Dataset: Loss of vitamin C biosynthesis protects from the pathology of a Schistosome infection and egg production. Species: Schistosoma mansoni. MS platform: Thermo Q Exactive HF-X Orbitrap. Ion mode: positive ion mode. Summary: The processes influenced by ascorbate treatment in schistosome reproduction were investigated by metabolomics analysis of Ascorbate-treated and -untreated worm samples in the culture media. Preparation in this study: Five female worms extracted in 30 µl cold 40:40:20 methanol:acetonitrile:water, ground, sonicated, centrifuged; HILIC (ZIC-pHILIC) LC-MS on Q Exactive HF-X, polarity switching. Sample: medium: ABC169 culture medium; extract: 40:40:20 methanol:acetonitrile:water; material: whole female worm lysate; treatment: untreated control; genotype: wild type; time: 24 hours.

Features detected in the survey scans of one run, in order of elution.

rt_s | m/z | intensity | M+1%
460 | 146.608 | 5.7e5 | -
460 | 147.547 | 5.4e5 | -
460 | 132.066 | 5.2e5 | -
460 | 144.065 | 3.7e5 | -
460 | 300.472 | 3.2e5 | -
460 | 81.045 | 2.4e5 | -
460 | 355.069 | 2.3e5 | -
460 | 126.102 | 2.0e5 | -
460 | 77.881 | 1.9e5 | -
461 | 132.105 | 1.6e6 | -
461 | 314.111 | 1.4e6 | 19
461 | 99.055 | 3.2e5 | -
461 | 72.498 | 1.8e5 | -
461 | 173.092 | 1.7e5 | -
463 | 205.999 | 1.4e6 | -
463 | 258.144 | 7.4e5 | -
463 | 168.039 | 7.4e5 | -
463 | 338.181 | 2.6e5 | -
463 | 199.107 | 2.1e5 | -
464 | 168.003 | 7.5e5 | -
464 | 97.039 | 2.2e5 | -
465 | 156.076 | 2.3e6 | -
465 | 335.079 | 2.2e6 | 8
465 | 147.109 | 1.9e6 | -
465 | 524.097 | 1.2e6 | -
465 | 185.092 | 2.2e5 | -
465 | 91.054 | 2.1e5 | -
466 | 130.023 | 6.5e5 | -
466 | 357.061 | 5.6e5 | -
466 | 90.071 | 4.6e5 | -
466 | 72.044 | 4.2e5 | -
466 | 169.040 | 4.1e5 | -
466 | 171.113 | 3.5e5 | -
466 | 147.084 | 3.1e5 | -
466 | 358.163 | 1.8e5 | -
467 | 831.151 | 1.1e6 | 32
467 | 524.055 | 6.3e5 | -
467 | 90.053 | 5.7e5 | -
467 | 351.108 | 3.4e5 | -
467 | 133.089 | 2.1e5 | -
